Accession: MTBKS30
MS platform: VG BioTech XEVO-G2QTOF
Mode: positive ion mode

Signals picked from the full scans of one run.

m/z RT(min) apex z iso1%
577.156 2.99 4.5e2 - -
627.176 2.99 4.6e2 1 35
355.112 2.99 4.5e2 - -
707.203 3.00 5.1e2 - -
710.179 3.00 4.0e2 - -
692.162 3.00 7.8e2 - -
710.220 3.00 5.3e2 - -
691.197 3.00 4.7e2 - -
594.246 3.00 4.3e2 - -
613.185 3.00 8.7e2 - -
594.263 3.00 7.4e2 - -
692.169 3.01 9.3e2 - -
661.173 3.01 6.8e2 1 48
710.205 3.01 5.5e2 - -
691.179 3.01 5.4e2 - -
128.953 3.01 4.9e2 - -
517.134 3.01 4.5e2 - -
659.174 3.01 4.3e2 - -
705.174 3.01 4.3e2 - -
659.162 3.02 7.1e2 - -
130.159 3.02 6.1e2 - -
674.142 3.02 6.1e2 - -
515.127 3.02 4.6e2 - -
111.019 3.03 5.4e2 - -
158.003 3.03 5.3e2 - -
182.984 3.03 4.0e2 - -
365.141 3.03 4.1e2 - -
710.206 3.03 4.0e2 - -
169.977 3.03 4.0e2 - -
661.165 3.03 4.8e2 - -
347.126 3.04 6.3e2 - -
691.175 3.04 3.7e2 - -
661.187 3.04 5.7e2 1 47
594.253 3.04 3.7e2 1 31
454.020 3.04 6.1e2 - -
374.072 3.04 4.1e2 - -
762.107 3.05 6.9e2 - -
354.096 3.05 7.3e2 - -
551.124 3.05 5.9e2 - -
561.111 3.06 1.1e3 2 37
377.079 3.06 4.5e2 - -
735.660 3.06 4.5e2 - -
762.132 3.06 4.0e2 - -
358.114 3.06 3.7e2 - -
913.216 3.06 8.4e2 - -
235.072 3.06 7.3e2 - -
543.642 3.06 4.6e2 - -
1063.291 3.06 4.2e2 - -
762.112 3.06 7.2e2 - -
145.064 3.06 7.2e2 - -
401.163 3.06 6.8e2 - -
601.079 3.06 6.4e2 - -
709.219 3.06 4.5e2 - -
1087.267 3.06 3.8e2 - -
1118.212 3.07 9.4e2 - -
601.089 3.07 7.4e2 1 29
708.179 3.07 5.9e2 - -
338.093 3.07 5.6e2 - -
516.112 3.07 4.3e2 - -
728.668 3.07 5.0e2 - -
395.055 3.07 7.4e2 - -
764.118 3.07 6.3e2 - -
913.709 3.07 1.1e3 - -
1115.206 3.07 5.8e2 - -
175.147 3.07 4.4e2 - -
394.060 3.07 1.0e3 - -
914.196 3.08 4.3e2 2 73
517.125 3.08 4.0e2 - -
912.193 3.08 3.9e2 - -
735.652 3.08 4.7e2 - -
1413.360 3.08 3.8e2 1 75
135.043 3.08 7.3e2 - -
323.055 3.08 6.3e2 - -
1115.194 3.08 6.0e2 - -
516.126 3.08 5.2e2 - -
914.225 3.08 3.9e2 - -
270.007 3.09 7.1e2 - -
499.123 3.09 6.7e2 - -
543.633 3.09 4.8e2 - -
601.079 3.09 7.8e2 - -
708.173 3.09 6.2e2 - -
517.132 3.09 5.6e2 1 25
338.101 3.09 4.6e2 - -
1090.746 3.09 5.1e2 - -
660.153 3.09 4.6e2 - -
659.164 3.09 3.8e2 - -
735.160 3.09 4.3e2 - -
762.113 3.09 6.3e2 - -
377.085 3.09 6.3e2 - -
735.150 3.10 7.8e2 - -
401.169 3.10 4.7e2 - -
358.109 3.10 5.4e2 - -
338.099 3.10 3.9e2 - -
601.094 3.10 8.0e2 - -
737.661 3.10 4.0e2 - -
179.034 3.11 1.1e3 - -
395.058 3.11 8.4e2 - -
395.062 3.11 7.6e2 - -
762.103 3.11 5.3e2 - -
728.184 3.11 5.1e2 - -
660.154 3.11 4.6e2 - -
661.178 3.11 4.0e2 - -
1117.192 3.11 7.5e2 - -
728.173 3.11 6.8e2 2 76
913.200 3.11 8.8e2 1 38
601.085 3.11 7.2e2 1 34
543.644 3.11 5.1e2 - -
355.062 3.11 4.2e2 - -
543.134 3.12 9.5e2 1 32
737.153 3.12 6.6e2 - -
1114.185 3.12 4.4e2 - -
158.965 3.12 3.8e2 - -
135.041 3.12 4.0e2 - -
736.169 3.12 1.1e3 - -
551.119 3.12 7.1e2 - -
558.121 3.12 6.0e2 - -
1117.234 3.12 5.4e2 - -
171.101 3.12 6.2e2 - -
763.129 3.13 7.2e2 - -
219.151 3.15 4.1e2 - -
344.135 3.15 1.0e3 1 16
709.184 3.15 6.4e2 1 36
661.163 3.15 4.1e2 - -
179.031 3.16 6.9e2 - -
611.159 3.16 6.5e2 1 36
578.262 3.16 5.6e2 1 30
757.213 3.16 3.6e2 - -
394.063 3.16 4.2e2 - -
145.032 3.16 3.9e2 - -
660.160 3.17 9.0e2 - -
394.055 3.17 4.8e2 - -
594.247 3.17 4.5e2 - -
454.017 3.17 6.4e2 - -
709.189 3.17 7.6e2 - -
325.071 3.17 4.2e2 - -
620.251 3.18 3.8e2 - -
559.104 3.18 5.3e2 1 41
484.214 3.18 3.6e2 - -
110.021 3.19 4.9e2 - -
179.032 3.19 4.0e2 - -
663.211 3.19 4.1e2 - -
641.159 3.19 4.5e2 - -
354.094 3.19 8.3e2 - -
130.966 3.19 5.4e2 - -
179.034 3.19 5.0e2 - -
535.146 3.19 4.3e2 - -
365.059 3.19 3.7e2 - -
707.180 3.20 4.3e2 - -
658.138 3.20 4.1e2 - -
165.056 3.20 6.6e2 - -
111.021 3.20 4.0e2 - -
127.075 3.20 3.8e2 - -
660.159 3.20 8.8e2 1 32
641.174 3.20 4.1e2 - -
165.051 3.21 7.0e2 - -
594.246 3.21 3.9e2 - -
354.084 3.21 3.8e2 - -
594.258 3.21 4.9e2 - -
158.003 3.21 7.2e2 - -
658.167 3.21 4.7e2 1 49
440.147 3.22 4.4e2 - -
674.149 3.22 4.5e2 1 35
240.160 3.22 5.0e2 - -
130.965 3.22 5.3e2 - -
186.960 3.22 4.3e2 - -
356.100 3.23 7.6e2 - -
594.241 3.23 4.2e2 - -
354.098 3.23 5.7e2 - -
169.978 3.23 5.0e2 - -
207.141 3.23 5.2e2 - -
127.076 3.23 4.0e2 - -
660.179 3.24 7.5e2 - -
207.137 3.24 5.8e2 - -
658.155 3.24 5.6e2 1 38
130.967 3.24 5.5e2 - -
484.206 3.24 4.4e2 - -
393.058 3.25 6.6e2 - -
354.093 3.25 4.0e2 - -
660.156 3.25 4.2e2 - -
200.126 3.25 4.7e2 - -
177.047 3.25 3.8e2 - -
164.038 3.25 4.6e2 - -
186.957 3.25 4.3e2 - -
210.148 3.26 8.0e2 1 20
658.153 3.26 5.5e2 - -
180.102 3.26 5.1e2 - -
456.062 3.26 4.6e2 - -
182.985 3.26 4.1e2 - -
456.072 3.27 9.0e2 1 48
295.104 3.27 8.7e2 - -
259.083 3.27 5.0e2 - -
674.154 3.27 4.1e2 - -
709.206 3.27 4.6e2 - -
421.178 3.27 3.7e2 - -
448.218 3.28 6.3e2 - -
421.196 3.29 4.5e2 - -
356.109 3.29 4.5e2 1 29
217.150 3.29 4.5e2 - -
660.183 3.29 7.5e2 - -
217.158 3.29 3.8e2 - -
165.054 3.30 5.3e2 - -
356.105 3.30 5.0e2 - -
393.061 3.30 4.9e2 - -
596.175 3.30 4.4e2 1 32
111.019 3.30 4.6e2 - -
692.159 3.30 3.9e2 - -
423.181 3.31 4.5e2 - -
147.044 3.31 7.9e2 - -
660.173 3.31 6.2e2 - -
596.183 3.31 4.3e2 - -
420.178 3.32 4.5e2 - -
195.066 3.32 4.4e2 - -
164.040 3.32 5.7e2 - -
596.169 3.33 6.5e2 - -
195.070 3.33 4.3e2 - -
186.956 3.33 4.9e2 - -
709.197 3.33 4.6e2 - -
127.075 3.33 4.0e2 - -
182.986 3.33 3.9e2 - -
207.066 3.34 1.0e3 - -
209.117 3.34 4.2e2 - -
578.264 3.34 3.8e2 - -
128.951 3.35 4.4e2 - -
158.003 3.35 5.9e2 - -
182.984 3.36 4.3e2 - -
658.144 3.36 4.2e2 - -
193.072 3.36 5.7e2 - -
595.169 3.36 4.1e2 - -
111.019 3.36 4.1e2 - -
181.046 3.37 5.6e2 - -
257.158 3.37 5.2e2 - -
762.100 3.37 7.7e2 - -
760.094 3.37 4.9e2 - -
560.114 3.37 4.7e2 - -
658.157 3.37 3.6e2 - -
763.130 3.38 5.7e2 - -
212.166 3.38 8.1e2 - -
408.013 3.38 6.3e2 - -
337.093 3.38 4.6e2 - -
707.181 3.39 8.8e2 1 31
551.125 3.39 6.1e2 - -
1115.216 3.39 4.1e2 - -
400.162 3.39 1.1e3 - -
147.066 3.39 4.1e2 - -
357.106 3.39 4.0e2 - -
209.152 3.39 3.6e2 - -
145.029 3.39 9.2e2 1 11
709.192 3.39 7.5e2 - -
394.051 3.39 4.9e2 - -
558.112 3.39 4.1e2 - -
763.113 3.39 9.4e2 1 20
515.120 3.39 5.4e2 1 37
288.015 3.39 4.5e2 - -
736.147 3.39 4.4e2 - -
401.160 3.39 3.7e2 - -
1114.185 3.39 5.6e2 - -
736.664 3.39 3.6e2 - -
1116.201 3.40 9.9e2 1 65
111.044 3.40 4.5e2 - -
147.062 3.40 3.9e2 - -
129.054 3.40 8.7e2 - -
372.127 3.40 7.2e2 - -
395.063 3.40 4.7e2 - -
736.158 3.40 6.3e2 1 37
558.607 3.40 3.9e2 - -
175.060 3.40 1.1e3 - -
709.197 3.40 6.3e2 - -
601.089 3.40 4.7e2 1 34
288.020 3.40 4.2e2 - -
1116.231 3.40 4.1e2 - -
515.115 3.40 4.8e2 - -
256.156 3.41 4.7e2 - -
760.114 3.41 8.0e2 1 56
1117.217 3.41 6.4e2 1 41
1115.186 3.41 5.4e2 - -
147.066 3.41 4.3e2 - -
761.100 3.41 9.2e2 - -
658.164 3.41 4.7e2 - -
392.038 3.41 4.0e2 - -
760.088 3.41 1.1e3 - -
409.022 3.41 4.6e2 - -
139.039 3.42 9.4e2 - -
558.107 3.42 4.5e2 - -
377.080 3.42 4.0e2 - -
601.078 3.42 5.2e2 - -
660.176 3.42 5.1e2 1 24
288.018 3.42 4.6e2 - -
1117.227 3.42 4.4e2 - -
394.065 3.42 6.7e2 - -
392.051 3.42 5.3e2 - -
450.045 3.42 4.7e2 - -
399.149 3.42 4.9e2 - -
763.124 3.42 4.8e2 - -
515.123 3.42 4.6e2 - -
709.183 3.42 3.6e2 - -
595.183 3.43 4.7e2 - -
341.137 3.43 1.1e3 - -
762.113 3.43 6.5e2 - -
175.069 3.43 4.7e2 - -
175.076 3.44 5.0e2 - -
450.039 3.44 4.5e2 - -
658.158 3.44 4.3e2 - -
209.155 3.44 3.6e2 - -
643.166 3.44 8.3e2 - -
342.136 3.44 5.0e2 - -
625.159 3.44 4.6e2 - -
158.003 3.45 3.7e2 - -
175.075 3.45 5.7e2 - -
643.174 3.45 7.3e2 1 31
177.055 3.45 6.8e2 - -
611.173 3.45 4.4e2 - -
140.107 3.46 1.1e3 - -
190.131 3.46 5.2e2 - -
95.085 3.46 5.0e2 - -
625.166 3.46 4.4e2 - -
660.180 3.46 3.8e2 - -
135.117 3.46 8.5e2 - -
400.221 3.46 5.1e2 - -
209.150 3.47 6.0e2 - -
165.127 3.47 5.0e2 - -
440.109 3.47 4.3e2 - -
163.112 3.47 1.1e3 - -
611.163 3.47 6.9e2 - -
147.117 3.47 5.6e2 - -
113.060 3.47 4.1e2 - -
400.212 3.47 6.9e2 - -
325.073 3.48 4.8e2 1 34
186.957 3.48 4.5e2 - -
400.225 3.48 5.6e2 - -
123.080 3.48 4.5e2 - -
369.192 3.48 4.2e2 - -
209.153 3.48 6.2e2 - -
179.142 3.48 5.5e2 - -
436.105 3.48 4.5e2 - -
421.149 3.48 9.0e2 - -
325.067 3.48 4.6e2 - -
164.043 3.48 6.2e2 - -
130.968 3.48 4.7e2 - -
595.168 3.49 8.4e2 1 31
225.145 3.49 8.8e2 - -
353.082 3.50 3.7e2 - -
340.111 3.51 1.1e3 1 22
709.198 3.51 5.1e2 - -
459.203 3.51 4.1e2 - -
158.006 3.51 4.1e2 - -
209.154 3.51 3.7e2 - -
592.297 3.51 6.5e2 - -
433.115 3.52 8.4e2 - -
627.190 3.52 3.7e2 - -
709.206 3.52 4.3e2 - -
595.177 3.52 4.0e2 - -
371.149 3.52 3.6e2 - -
609.167 3.52 4.8e2 1 28
353.084 3.52 4.1e2 - -
165.053 3.53 5.6e2 - -
169.978 3.53 4.2e2 - -
609.160 3.53 4.6e2 - -
627.177 3.54 6.8e2 1 31
197.117 3.55 9.1e2 - -
377.065 3.55 6.5e2 - -
158.003 3.55 6.6e2 - -
175.148 3.56 5.0e2 - -
164.042 3.56 4.8e2 - -
337.093 3.56 6.8e2 - -
216.122 3.57 5.5e2 - -
128.951 3.57 4.8e2 - -
345.133 3.57 5.0e2 - -
609.168 3.57 3.9e2 - -
169.975 3.57 4.4e2 - -
709.200 3.59 3.7e2 - -
355.101 3.59 6.5e2 - -
186.956 3.59 4.7e2 - -
169.976 3.59 4.8e2 - -
355.106 3.60 7.1e2 - -
158.004 3.61 4.9e2 - -
345.133 3.61 4.3e2 - -
355.110 3.63 5.7e2 - -
186.957 3.63 4.9e2 - -
128.951 3.64 4.7e2 - -
130.966 3.64 6.9e2 - -
449.105 3.64 3.8e2 - -
933.247 3.67 8.9e2 - -
636.248 3.67 6.9e2 1 26
666.222 3.67 4.6e2 - -
934.252 3.67 3.8e2 - -
932.220 3.68 8.5e2 1 51
625.157 3.68 4.5e2 - -
407.064 3.68 3.8e2 - -
110.021 3.68 4.7e2 - -
934.243 3.69 4.5e2 1 40
625.156 3.69 5.8e2 - -
407.073 3.69 5.8e2 - -
178.060 3.70 9.0e2 - -
186.955 3.70 5.5e2 - -
933.225 3.71 4.6e2 - -
549.171 3.71 3.7e2 - -
932.267 3.72 6.6e2 - -
158.005 3.73 6.9e2 - -
219.149 3.73 6.5e2 - -
355.102 3.73 5.8e2 - -
